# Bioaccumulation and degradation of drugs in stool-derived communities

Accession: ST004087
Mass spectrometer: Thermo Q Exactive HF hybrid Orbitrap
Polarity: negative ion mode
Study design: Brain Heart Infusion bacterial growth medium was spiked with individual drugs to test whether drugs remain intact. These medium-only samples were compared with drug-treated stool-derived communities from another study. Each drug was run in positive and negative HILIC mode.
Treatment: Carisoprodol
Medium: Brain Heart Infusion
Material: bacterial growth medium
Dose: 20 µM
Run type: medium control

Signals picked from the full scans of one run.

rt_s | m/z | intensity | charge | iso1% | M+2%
178 | 487.253 | 1.7e5 | - | - | -
178 | 425.179 | 1.4e5 | - | - | -
178 | 439.195 | 1.4e5 | - | - | -
178 | 349.136 | 1.4e5 | - | - | -
178 | 243.062 | 1.3e6 | - | - | -
178 | 211.083 | 1.2e6 | 1 | 11 | -
178 | 145.129 | 1.0e6 | - | - | -
178 | 215.067 | 1.0e6 | - | - | -
178 | 171.041 | 9.4e5 | - | - | -
178 | 287.173 | 8.3e5 | - | - | -
178 | 388.147 | 8.1e5 | - | - | -
178 | 325.162 | 7.5e5 | - | - | -
178 | 100.933 | 7.4e5 | - | - | -
178 | 115.920 | 6.9e5 | - | - | -
178 | 68.995 | 6.8e5 | - | - | -
178 | 406.220 | 6.4e5 | - | - | -
178 | 290.100 | 6.1e5 | 1 | 14 | -
178 | 320.110 | 5.5e5 | - | - | -
178 | 331.126 | 4.1e5 | - | - | -
178 | 460.242 | 4.0e5 | - | - | -
178 | 516.279 | 3.4e5 | - | - | -
178 | 382.173 | 3.2e5 | - | - | -
178 | 145.104 | 3.1e5 | - | - | -
178 | 391.148 | 3.0e5 | - | - | -
178 | 305.018 | 3.0e5 | - | - | -
178 | 296.137 | 2.9e5 | - | - | -
178 | 340.163 | 2.7e5 | - | - | -
178 | 474.257 | 2.6e5 | - | - | -
178 | 326.147 | 2.5e5 | - | - | -
178 | 357.104 | 2.5e5 | - | - | -
178 | 248.089 | 2.3e5 | - | - | -
178 | 367.174 | 2.0e5 | - | - | -
178 | 459.258 | 2.0e5 | - | - | -
178 | 388.220 | 1.9e5 | - | - | -
178 | 217.083 | 1.7e5 | - | - | -
178 | 226.096 | 1.6e5 | - | - | -
178 | 378.152 | 1.5e5 | - | - | -
178 | 394.147 | 1.4e5 | - | - | -
178 | 419.142 | 1.4e5 | - | - | -
178 | 116.928 | 1.0e6 | - | - | -
178 | 337.125 | 6.6e5 | - | - | -
178 | 460.224 | 5.9e5 | 1 | 21 | -
178 | 189.051 | 5.7e5 | - | - | -
178 | 492.295 | 4.3e5 | - | - | -
178 | 361.137 | 4.0e5 | - | - | -
178 | 497.102 | 3.7e5 | - | - | -
178 | 245.089 | 3.6e5 | - | - | -
178 | 318.094 | 3.2e5 | - | - | -
178 | 317.183 | 2.6e5 | - | - | -
178 | 444.174 | 2.6e5 | - | - | -
178 | 814.794 | 2.3e5 | 2 | 66 | -
178 | 395.131 | 2.3e5 | - | - | -
178 | 403.147 | 2.2e5 | - | - | -
178 | 479.200 | 2.0e5 | - | - | -
178 | 445.242 | 1.9e5 | - | - | -
178 | 204.051 | 1.6e5 | - | - | -
178 | 428.226 | 1.5e5 | - | - | -
178 | 344.194 | 1.5e5 | - | - | -
178 | 354.142 | 1.4e5 | - | - | -
179 | 283.105 | 1.5e6 | 1 | 13 | -
179 | 244.142 | 1.5e6 | 1 | 10 | -
179 | 348.105 | 8.4e5 | - | - | -
179 | 365.120 | 3.8e5 | - | - | -
179 | 306.094 | 1.9e5 | - | - | -
179 | 314.112 | 1.6e5 | - | - | -
179 | 314.055 | 1.6e5 | - | - | -
179 | 293.049 | 1.4e5 | - | - | -
179 | 418.158 | 1.4e5 | - | - | -
179 | 282.121 | 1.3e6 | 1 | 12 | -
179 | 491.164 | 1.2e6 | - | - | -
179 | 245.126 | 1.2e6 | - | - | -
179 | 294.083 | 1.1e6 | 1 | 15 | -
179 | 519.159 | 4.6e5 | - | - | -
179 | 229.047 | 4.5e5 | - | - | -
179 | 532.238 | 3.7e5 | 1 | 25 | -
179 | 462.185 | 3.1e5 | - | - | -
179 | 660.809 | 3.0e5 | - | - | -
179 | 242.078 | 2.8e5 | - | - | -
179 | 316.115 | 2.7e5 | - | - | -
179 | 540.172 | 2.2e5 | - | - | -
179 | 312.132 | 2.2e5 | - | - | -
179 | 520.750 | 2.2e5 | 2 | 45 | -
179 | 171.006 | 1.6e5 | - | - | -
180 | 274.152 | 6.9e5 | - | - | -
180 | 490.180 | 2.1e5 | - | - | -
180 | 681.178 | 2.0e5 | - | - | -
180 | 190.971 | 7.7e5 | 1 | 7 | -
180 | 201.051 | 6.6e5 | - | - | -
180 | 345.178 | 4.7e5 | 1 | 14 | -
180 | 317.147 | 4.3e5 | - | - | -
180 | 217.119 | 3.5e5 | - | - | -
180 | 374.132 | 3.4e5 | - | - | -
180 | 404.142 | 3.4e5 | - | - | -
180 | 224.068 | 3.2e5 | - | - | -
180 | 521.739 | 2.5e5 | 2 | 46 | -
180 | 704.239 | 1.7e5 | - | - | -
180 | 224.023 | 1.6e5 | - | - | -
180 | 414.284 | 1.6e5 | - | - | -
180 | 336.042 | 1.3e5 | - | - | -
180 | 302.147 | 8.2e5 | 1 | 10 | 11
180 | 230.126 | 6.8e5 | 1 | 10 | -
180 | 268.105 | 3.7e5 | - | - | -
180 | 304.526 | 2.7e5 | - | - | -
180 | 361.045 | 1.9e5 | - | - | -
180 | 386.278 | 1.8e5 | - | - | -
180 | 661.310 | 1.7e5 | - | - | -
180 | 191.033 | 1.5e5 | - | - | -
180 | 610.060 | 1.4e5 | - | - | -
181 | 335.158 | 7.4e5 | 1 | 15 | -
181 | 161.093 | 2.8e5 | - | - | -
181 | 303.167 | 2.7e5 | - | - | -
181 | 652.344 | 2.2e5 | 1 | 28 | -
181 | 359.169 | 1.8e5 | - | - | -
181 | 228.063 | 1.6e5 | - | - | -
181 | 301.163 | 6.7e5 | 1 | 10 | -
181 | 191.070 | 6.6e5 | - | - | -
181 | 269.089 | 6.3e5 | 1 | 10 | -
181 | 260.137 | 6.0e5 | - | - | -
181 | 324.529 | 5.2e5 | 2 | 28 | -
181 | 273.157 | 4.8e5 | 1 | 10 | -
181 | 203.103 | 4.1e5 | - | - | -
181 | 191.009 | 3.1e5 | - | - | -
181 | 513.124 | 1.8e5 | - | - | -
181 | 477.148 | 1.6e5 | - | - | -
182 | 549.217 | 1.4e6 | 1 | 26 | 6
182 | 288.132 | 5.3e5 | - | - | -
182 | 395.241 | 5.2e5 | 1 | 16 | -
182 | 589.280 | 4.2e5 | 2 | 38 | -
182 | 184.001 | 3.2e5 | - | - | -
182 | 287.148 | 2.0e5 | - | - | -
182 | 405.128 | 1.8e5 | - | - | -
182 | 616.296 | 1.7e5 | - | - | -
182 | 333.178 | 1.5e5 | - | - | -
182 | 370.137 | 1.5e5 | - | - | -
182 | 487.211 | 1.3e5 | 2 | 43 | -
182 | 333.060 | 8.2e5 | 1 | 10 | -
182 | 402.200 | 8.2e5 | 1 | 19 | -
182 | 259.141 | 8.1e5 | 1 | 10 | -
182 | 352.108 | 1.7e5 | - | - | -
183 | 191.068 | 7.5e5 | - | - | -
183 | 621.201 | 6.3e5 | 1 | 28 | -
183 | 515.320 | 4.9e5 | 1 | 26 | -
183 | 361.173 | 3.6e5 | 1 | 15 | -
183 | 360.189 | 2.0e5 | - | - | -
183 | 705.224 | 1.5e5 | - | - | -
183 | 549.181 | 5.7e5 | 1 | 25 | -
183 | 388.184 | 3.3e5 | - | - | -
183 | 389.168 | 2.7e5 | 1 | 23 | -
183 | 606.075 | 2.2e5 | - | - | -
183 | 564.180 | 2.0e5 | 1 | 22 | -
183 | 492.159 | 1.8e5 | - | - | -
184 | 578.689 | 7.0e5 | 2 | 44 | -
184 | 347.157 | 6.6e5 | - | - | -
184 | 324.037 | 3.7e5 | - | - | -
184 | 375.152 | 2.5e5 | - | - | -
184 | 458.078 | 1.9e5 | - | - | -
184 | 338.067 | 1.8e5 | - | - | -
184 | 113.936 | 8.2e5 | - | - | -
184 | 344.040 | 3.4e5 | 2 | 34 | -
184 | 195.859 | 2.0e5 | - | - | -
184 | 210.904 | 1.2e6 | - | - | -
184 | 79.956 | 2.1e5 | - | - | -
184 | 405.118 | 1.3e5 | - | - | -
185 | 196.923 | 1.1e6 | - | - | -
185 | 97.959 | 3.9e5 | - | - | -
185 | 98.963 | 3.8e5 | - | - | -
185 | 288.987 | 3.8e5 | - | - | -
185 | 216.909 | 2.9e5 | - | - | -
185 | 196.885 | 2.4e5 | - | - | -
185 | 196.931 | 2.1e5 | - | - | -
185 | 195.926 | 1.5e5 | - | - | -
185 | 116.071 | 1.3e6 | - | - | -
185 | 158.978 | 1.1e6 | 1 | 16 | 16
185 | 282.157 | 5.7e5 | 1 | 10 | -
185 | 421.076 | 4.7e5 | - | - | -
185 | 356.990 | 3.0e5 | - | - | -
185 | 519.043 | 1.3e5 | - | - | -
186 | 259.023 | 5.6e5 | 1 | 8 | -
186 | 350.103 | 5.6e5 | 1 | 16 | -
186 | 273.193 | 4.6e5 | 1 | 13 | -
186 | 191.065 | 3.8e5 | - | - | -
186 | 301.199 | 3.5e5 | 1 | 13 | -
186 | 618.673 | 3.0e5 | 2 | 68 | -
186 | 458.030 | 1.5e5 | 2 | 33 | -
186 | 133.013 | 5.9e5 | - | - | -
186 | 457.538 | 2.0e5 | - | - | -
187 | 530.295 | 1.6e5 | 1 | 23 | -
187 | 489.055 | 1.4e5 | 1 | 22 | -
187 | 477.541 | 2.1e5 | 2 | 41 | -
188 | 128.035 | 1.5e6 | - | - | -
188 | 146.938 | 5.9e5 | - | - | -
188 | 133.013 | 5.5e5 | - | - | -
188 | 116.928 | 7.4e5 | - | - | -
188 | 477.050 | 3.0e5 | - | - | -
189 | 87.008 | 2.5e5 | - | - | -
189 | 146.938 | 7.1e5 | - | - | -
189 | 497.052 | 1.7e5 | 2 | 49 | -
190 | 190.969 | 5.8e5 | - | - | -
190 | 118.050 | 5.1e5 | - | - | -
190 | 496.562 | 1.4e5 | - | - | -
190 | 191.066 | 6.0e5 | - | - | -
190 | 116.928 | 8.3e5 | - | - | -
190 | 191.027 | 2.8e5 | - | - | -
191 | 190.972 | 6.0e5 | 1 | 7 | -
191 | 191.070 | 4.6e5 | - | - | -
191 | 191.011 | 2.4e5 | - | - | -
191 | 111.008 | 1.5e6 | - | - | -
191 | 89.024 | 5.7e5 | - | - | -
192 | 116.071 | 1.1e6 | - | - | -
192 | 191.066 | 6.7e5 | - | - | -
192 | 68.995 | 6.4e5 | - | - | -
192 | 116.928 | 9.9e5 | - | - | -
192 | 190.969 | 5.1e5 | - | - | -
192 | 87.008 | 3.1e5 | - | - | -
193 | 104.034 | 2.6e5 | - | - | -
193 | 146.938 | 8.0e5 | 1 | 3 | -
193 | 68.995 | 7.1e5 | - | - | -
193 | 61.987 | 3.7e5 | - | - | -
193 | 235.926 | 1.3e5 | - | - | -
193 | 231.932 | 1.5e6 | - | - | -
194 | 116.928 | 1.1e6 | - | - | -
194 | 128.035 | 1.5e6 | - | - | -
194 | 118.050 | 5.5e5 | 1 | 6 | -
195 | 293.049 | 1.4e5 | - | - | -
195 | 96.969 | 1.5e6 | - | - | -
195 | 116.928 | 1.1e6 | - | - | -
195 | 187.941 | 2.9e5 | - | - | -
196 | 116.071 | 1.0e6 | - | - | -
196 | 89.024 | 5.0e5 | - | - | -
197 | 242.943 | 1.3e5 | - | - | -
197 | 232.931 | 1.5e5 | - | - | -
198 | 174.956 | 1.5e6 | - | - | -
198 | 191.070 | 2.8e5 | - | - | -
198 | 190.972 | 3.0e5 | - | - | -
199 | 118.050 | 4.5e5 | - | - | -
199 | 191.029 | 1.3e5 | - | - | -
199 | 96.969 | 1.4e6 | - | - | -
200 | 116.928 | 1.2e6 | - | - | -
200 | 289.937 | 2.3e5 | - | - | -
200 | 87.008 | 2.2e5 | - | - | -
200 | 180.973 | 3.6e5 | - | - | -
201 | 89.024 | 5.7e5 | - | - | -
201 | 191.069 | 2.7e5 | - | - | -
202 | 96.969 | 1.4e6 | - | - | -
202 | 191.065 | 1.7e5 | - | - | -
203 | 89.024 | 6.2e5 | - | - | -
203 | 111.008 | 5.1e5 | - | - | -
203 | 116.928 | 1.3e6 | - | - | -
206 | 96.969 | 1.4e6 | - | - | -
206 | 113.006 | 1.7e5 | - | - | -
207 | 96.969 | 1.3e6 | - | - | -
207 | 100.933 | 8.0e5 | - | - | -
207 | 113.008 | 1.7e5 | - | - | -
207 | 111.008 | 4.2e5 | - | - | -
208 | 190.970 | 1.9e5 | - | - | -
208 | 128.035 | 1.4e6 | - | - | -
208 | 191.069 | 1.7e5 | - | - | -
209 | 115.920 | 1.2e6 | - | - | -
209 | 68.995 | 9.6e5 | - | - | -
209 | 273.942 | 1.7e5 | - | - | -
210 | 128.035 | 1.5e6 | - | - | -
210 | 117.018 | 3.5e5 | - | - | -
210 | 100.933 | 1.2e6 | - | - | -
211 | 128.035 | 1.5e6 | - | - | -
212 | 100.933 | 1.4e6 | - | - | -
212 | 111.008 | 3.1e5 | - | - | -
212 | 144.923 | 8.8e5 | - | - | -
212 | 112.963 | 1.9e5 | - | - | -
213 | 116.071 | 1.1e6 | - | - | -
213 | 118.050 | 4.1e5 | - | - | -
213 | 128.035 | 1.5e6 | - | - | -
213 | 113.006 | 1.9e5 | - | - | -
214 | 196.894 | 3.5e5 | - | - | -
214 | 144.923 | 1.1e6 | - | - | -
214 | 99.925 | 3.3e5 | - | - | -
214 | 173.926 | 5.0e5 | - | - | -
214 | 111.008 | 2.6e5 | - | - | -
216 | 96.969 | 1.1e6 | - | - | -
216 | 61.988 | 7.5e5 | - | - | -
216 | 112.963 | 1.8e5 | - | - | -
216 | 114.933 | 1.8e5 | - | - | -
216 | 117.928 | 4.3e5 | - | - | -
216 | 192.928 | 1.4e5 | - | - | -
217 | 128.035 | 1.5e6 | - | - | -
217 | 118.050 | 4.2e5 | - | - | -
218 | 164.956 | 3.2e5 | - | - | -
219 | 96.969 | 1.2e6 | - | - | -
219 | 68.995 | 7.8e5 | - | - | -
220 | 88.040 | 2.7e5 | - | - | -
221 | 258.916 | 1.5e5 | - | - | -
221 | 96.969 | 1.1e6 | - | - | -
222 | 128.035 | 1.4e6 | - | - | -
222 | 197.963 | 5.5e5 | - | - | -
222 | 118.050 | 4.4e5 | - | - | -
223 | 146.965 | 7.3e5 | - | - | -
224 | 128.035 | 1.5e6 | - | - | -
224 | 111.008 | 2.1e5 | - | - | -
225 | 61.987 | 9.1e5 | - | - | -
225 | 115.920 | 1.2e6 | - | - | -
225 | 299.919 | 2.0e5 | - | - | -
225 | 129.975 | 1.6e5 | - | - | -
227 | 102.956 | 1.4e5 | - | - | -
227 | 100.933 | 1.1e6 | - | - | -
227 | 248.960 | 2.0e5 | - | - | -
